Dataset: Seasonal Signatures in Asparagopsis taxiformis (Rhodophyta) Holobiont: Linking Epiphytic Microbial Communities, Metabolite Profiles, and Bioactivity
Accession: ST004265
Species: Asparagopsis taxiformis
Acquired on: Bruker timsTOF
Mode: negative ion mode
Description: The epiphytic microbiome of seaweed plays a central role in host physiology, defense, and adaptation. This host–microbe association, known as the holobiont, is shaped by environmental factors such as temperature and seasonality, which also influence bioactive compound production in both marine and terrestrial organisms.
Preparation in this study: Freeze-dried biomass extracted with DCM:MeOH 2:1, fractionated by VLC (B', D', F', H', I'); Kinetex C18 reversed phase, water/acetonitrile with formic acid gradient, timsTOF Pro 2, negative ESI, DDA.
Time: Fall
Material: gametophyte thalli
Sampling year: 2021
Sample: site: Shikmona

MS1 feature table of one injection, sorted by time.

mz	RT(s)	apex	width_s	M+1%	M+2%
140.9781	20	1.1e3	12	-	-
164.9195	29	3.3e3	9	-	-
160.9219	29	2.9e3	9	-	-
358.8254	31	3.4e3	7	-	-
300.7913	33	3.0e3	9	-	-
421.5933	35	2.6e3	10	-	-
423.5910	36	2.2e3	11	-	-
467.5808	38	1.7e3	14	-	-
469.5791	40	2.9e3	14	-	-
291.7518	40	2.4e3	12	-	-
289.7544	40	2.3e3	12	-	-
354.6753	40	2.2e3	8	-	-
194.9423	40	1.9e3	13	-	-
255.2331	40	1.5e3	29	-	-
471.5765	40	1.4e3	9	-	-
400.6632	41	3.5e3	8	-	-
448.6493	41	3.3e3	8	-	-
340.6770	41	2.1e3	16	-	-
515.5669	43	2.6e3	10	-	-
563.5535	43	2.0e3	7	-	-
388.6625	44	3.5e3	12	-	-
440.6454	45	3.0e3	10	-	-
436.6489	45	2.8e3	9	-	-
517.5651	45	2.8e3	11	-	-
332.7206	45	1.7e3	5	-	-
392.6603	47	2.7e3	14	-	-
238.8824	47	2.1e3	14	-	-
166.8974	47	1.4e3	19	-	-
344.6732	48	2.7e3	20	-	-
168.9465	48	2.1e3	13	-	-
392.7653	48	1.7e3	8	-	-
254.8297	48	1.2e3	10	-	-
334.7252	49	1.7e3	35	-	-
224.8356	50	2.0e3	16	-	-
388.7355	51	2.5e3	18	-	-
179.8440	51	1.4e3	16	-	-
440.6625	52	1.6e3	44	-	-
524.5842	54	1.5e3	18	-	-
332.7273	56	1.8e3	27	-	-
518.5905	56	1.5e3	17	-	-
